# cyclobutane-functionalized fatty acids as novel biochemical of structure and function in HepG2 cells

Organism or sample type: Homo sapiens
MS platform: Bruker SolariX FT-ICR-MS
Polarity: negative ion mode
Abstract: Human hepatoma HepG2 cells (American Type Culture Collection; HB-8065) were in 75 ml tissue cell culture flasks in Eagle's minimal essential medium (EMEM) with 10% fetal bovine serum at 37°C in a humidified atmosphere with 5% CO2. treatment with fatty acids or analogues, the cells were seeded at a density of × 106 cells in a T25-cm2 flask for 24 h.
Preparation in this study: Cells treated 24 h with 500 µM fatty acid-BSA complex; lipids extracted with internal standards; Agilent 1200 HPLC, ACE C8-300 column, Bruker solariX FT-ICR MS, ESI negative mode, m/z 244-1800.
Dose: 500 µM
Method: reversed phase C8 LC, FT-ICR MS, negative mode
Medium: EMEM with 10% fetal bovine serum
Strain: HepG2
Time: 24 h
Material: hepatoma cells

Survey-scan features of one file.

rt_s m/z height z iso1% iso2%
1455 554.470 1.9e5 - - -
1457 922.585 5.8e5 1 46 -
1457 850.538 2.9e5 - - -
1457 809.497 1.6e5 - - -
1457 857.496 4.4e5 - - -
1457 827.543 1.4e5 - - -
1458 860.515 1.3e6 1 27 -
1458 732.466 3.7e5 - - -
1460 909.525 4.9e6 1 56 19
1460 736.476 1.2e6 1 49 12
1460 303.197 2.9e5 3 55 -
1461 859.511 2.5e6 - - -
1461 286.524 1.5e5 - - -
1462 706.324 1.7e5 1 61 -
1462 733.469 1.7e5 - - -
1463 833.497 2.8e5 - - -
1466 758.480 3.4e5 1 45 -
1466 1645.049 1.7e5 1 105 -
1466 295.196 5.2e5 3 53 -
1466 760.540 2.4e5 1 45 -
1467 885.526 8.9e6 1 57 18
1467 1772.990 1.9e5 - - -
1468 953.509 1.3e5 - - -
1470 687.466 1.7e5 - - -
1473 686.463 3.7e5 - - -
1474 906.590 2.4e5 1 50 -
1475 858.507 6.3e5 - - -
1477 696.284 2.5e5 - - -
1477 935.538 2.2e5 1 56 -
1479 712.477 6.1e5 1 53 19
1480 744.547 2.3e5 - - -
1481 873.526 5.2e5 1 51 -
1484 563.332 1.7e5 - - -
1485 834.508 2.4e6 1 52 -
1486 747.502 1.2e6 1 35 10
1486 278.188 1.4e5 - - -
1487 834.529 1.8e5 - - -
1488 836.514 3.9e5 - - -
1489 799.530 1.9e5 - - -
1489 1012.593 1.8e5 1 74 -
1489 908.606 1.8e5 - - -
1489 750.491 1.5e5 - - -
1490 861.527 1.3e6 1 42 19
1490 1038.608 1.7e5 - - -
1490 773.516 1.4e5 - - -
1491 919.485 1.8e5 1 73 -
1492 762.490 1.8e6 1 50 12
1493 911.515 2.1e5 - - -
1494 921.501 2.2e5 - - -
1495 788.505 2.3e6 1 58 12
1496 911.540 2.3e6 1 56 15
1498 295.196 1.5e5 - - -
1499 885.526 2.3e6 1 56 -
1501 295.868 6.2e5 3 54 -
1502 887.491 1.8e5 - - -
1503 1776.012 2.0e5 1 128 -
1503 925.555 1.9e5 - - -
1504 887.541 1.2e7 1 51 14
1504 582.500 1.6e6 1 39 9
1504 1627.003 2.2e5 - - -
1504 443.794 1.6e5 2 56 -
1504 955.525 1.6e5 1 70 -
1504 1654.022 1.5e5 - - -
1505 1699.013 1.4e5 - - -
1507 950.614 2.7e5 1 69 -
1507 785.498 1.8e5 - - -
1507 599.490 1.5e5 - - -
1508 1628.005 1.7e5 - - -
1510 784.495 3.9e5 - - -
1510 734.354 2.6e5 1 49 -
1510 810.509 2.2e6 1 54 17
1511 875.542 3.8e5 1 48 -
1512 369.262 1.4e5 2 55 -
1513 738.492 1.0e7 1 44 11
1513 1498.012 1.5e5 - - -
1514 246.179 6.3e5 3 40 -
1514 1477.955 2.5e5 1 82 -
1516 863.543 5.2e5 1 47 -
1516 1503.967 3.7e5 1 115 -
1516 1524.034 1.9e5 - - -
1516 686.463 1.6e5 - - -
1517 760.496 1.1e6 1 42 10
1517 1529.986 4.9e5 1 90 49
1517 1453.956 2.1e5 - - -
1517 832.491 2.0e5 - - -
1518 254.851 6.7e5 3 44 -
1518 382.270 1.7e5 2 48 -
1518 611.478 1.4e5 - - -
1518 764.506 1.2e7 1 49 12
1518 1505.974 1.9e5 - - -
1519 581.516 1.6e5 - - -
1519 584.516 1.6e5 - - -
1521 1454.960 1.6e5 - - -
1522 724.314 9.5e5 1 36 10
1522 773.515 1.7e5 - - -
1522 860.523 1.5e5 - - -
1524 828.544 2.1e5 - - -
1525 1066.636 7.2e5 1 65 27
1525 939.570 2.0e5 - - -
1525 1480.971 1.5e5 - - -
1527 688.478 2.2e6 1 47 9
1527 787.514 6.3e5 1 26 -
1527 947.514 5.0e5 1 49 29
1527 827.543 5.8e5 - - -
1527 1040.623 4.8e5 1 65 -
1527 1269.698 1.7e5 - - -
1527 798.510 1.6e5 - - -
1527 827.084 1.6e5 - - -
1528 836.524 9.8e5 1 65 17
1529 786.510 1.2e6 - - -
1529 1479.966 1.8e5 - - -
1530 1430.962 1.9e5 - - -
1531 889.557 2.2e6 1 52 16
1532 714.493 7.7e6 1 43 11
1532 238.178 4.6e5 3 44 -
1532 715.512 2.4e5 - - -
1533 775.531 3.3e5 - - -
1533 726.492 3.1e5 1 55 -
1533 1429.957 2.3e5 - - -
1534 1530.991 1.8e5 - - -
1536 752.507 6.9e5 - - -
1536 740.479 2.6e5 - - -
1536 1455.975 2.3e5 1 78 57
1536 1251.747 2.1e5 - - -
1536 1505.981 1.4e5 - - -
1536 916.565 3.3e5 - - -
1536 1277.760 2.7e5 1 78 -
1537 814.519 2.3e6 1 48 13
1537 814.534 2.9e5 - - -
1537 1024.628 2.8e5 - - -
1537 1629.020 2.2e5 1 101 -
1538 913.556 8.5e6 1 57 16
1538 304.541 5.3e5 3 50 -
1538 246.850 4.6e5 3 46 -
1538 753.510 3.7e5 - - -
1538 1481.984 1.6e5 - - -
1538 741.485 1.5e5 - - -
1540 853.557 2.9e5 - - -
1540 1655.036 2.6e5 1 106 68
1540 981.539 1.5e5 - - -
1540 1555.993 1.4e5 - - -
1541 740.507 7.8e6 1 46 -
1541 812.525 1.9e6 1 52 -
1542 661.492 1.6e5 - - -
1543 826.088 2.9e5 - - -
1543 812.545 1.6e5 - - -
1543 1482.985 1.5e5 - - -
1544 747.532 1.8e5 - - -
1545 722.497 3.8e5 1 41 -
1545 1003.598 2.2e5 1 53 -
1545 826.539 1.0e6 - - -
1545 1054.636 1.8e5 - - -
1546 852.554 4.6e5 - - -
1546 778.519 2.1e5 - - -
1547 762.384 2.4e5 - - -
1548 610.531 4.0e5 1 38 -
1548 663.508 3.3e5 - - -
1548 891.563 2.7e5 - - -
1548 806.557 1.7e5 - - -
1549 748.512 3.2e5 1 50 -
1549 747.566 2.2e5 - - -
1549 673.468 1.3e5 - - -
1550 748.535 1.3e5 - - -
1552 978.644 6.0e5 1 58 17
1553 637.493 3.2e5 1 46 -
1554 747.532 2.4e5 - - -
1554 941.585 1.7e5 1 63 -
1554 689.522 1.7e5 1 70 -
1554 664.511 1.5e5 - - -
1554 647.453 1.3e5 - - -
1555 838.539 4.3e5 1 63 20
1555 749.555 3.7e5 - - -
1555 1004.658 2.5e5 1 80 -
1558 640.512 2.3e5 - - -
1559 747.549 2.9e6 - - -
1559 702.493 3.0e5 1 44 -
1559 816.600 1.6e5 - - -
1560 255.523 5.4e5 - - -
1560 263.524 4.2e5 3 45 -
1560 1494.037 1.7e5 - - -
1561 790.520 8.0e6 1 49 13
1561 639.508 4.9e5 - - -
1561 1068.653 4.5e5 1 56 -
1561 858.504 2.5e5 1 46 -
1561 613.494 1.3e5 - - -
1562 1532.001 2.9e5 1 131 -
1562 790.550 2.5e5 1 54 -
1562 1493.035 1.4e5 - - -
1563 752.344 1.6e6 1 34 -
1563 728.508 7.6e5 1 43 18
1563 1558.009 4.2e5 1 134 71
1563 1582.003 2.2e5 1 83 -
1563 1523.021 1.6e5 1 79 -
1564 748.553 1.3e6 - - -
1564 962.650 2.3e5 1 45 -
1565 980.660 1.5e5 - - -
1566 800.525 4.9e5 - - -
1566 609.547 2.4e5 1 51 -
1568 1527.052 1.6e5 - - -
1568 1580.006 1.3e5 - - -
